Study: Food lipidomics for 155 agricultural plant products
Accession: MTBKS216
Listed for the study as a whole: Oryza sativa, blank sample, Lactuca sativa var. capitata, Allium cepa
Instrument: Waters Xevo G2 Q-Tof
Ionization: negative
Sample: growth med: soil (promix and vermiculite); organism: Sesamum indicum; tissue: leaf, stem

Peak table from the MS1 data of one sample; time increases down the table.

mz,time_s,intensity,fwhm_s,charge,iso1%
134.036,433,1.3e2,2,-,-
293.179,433,1.2e2,2,-,-
123.059,433,2.6e2,2,-,-
1424.963,433,3.7e2,1,-,-
896.717,433,3.4e2,2,-,-
299.202,434,5.0e2,4,-,-
137.009,434,1.7e2,5,-,-
1449.971,434,7.1e2,4,-,-
589.546,434,6.8e2,4,-,-
818.583,434,4.7e2,2,-,-
1423.985,434,2.0e2,3,-,-
1450.986,435,4.2e2,3,1,47
121.038,435,2.1e2,4,-,-
651.545,435,2.0e2,2,-,-
669.456,435,3.9e2,4,-,-
191.021,435,3.0e2,2,-,-
162.839,435,2.2e2,2,-,-
693.442,435,3.7e2,3,-,-
937.538,435,3.0e2,3,-,-
1445.921,436,3.4e2,1,-,-
320.713,436,2.7e2,3,-,-
623.511,436,1.7e2,3,-,-
144.884,436,2.7e2,2,-,-
748.508,436,1.8e2,1,-,-
148.051,436,1.8e2,2,-,-
755.428,436,1.3e2,3,-,-
142.882,436,2.9e2,1,-,-
182.839,436,2.8e2,3,-,-
159.976,437,2.9e2,3,-,-
138.022,437,1.7e2,2,-,-
137.007,437,2.6e2,2,-,-
651.538,437,1.6e2,3,-,-
127.049,437,1.4e2,2,-,-
107.024,437,1.4e2,4,-,-
139.006,437,1.2e2,2,-,-
191.023,437,3.7e2,2,-,-
672.474,437,2.5e2,3,-,-
575.536,437,1.6e2,3,-,-
106.038,437,2.8e2,2,-,-
696.470,437,1.3e2,4,-,-
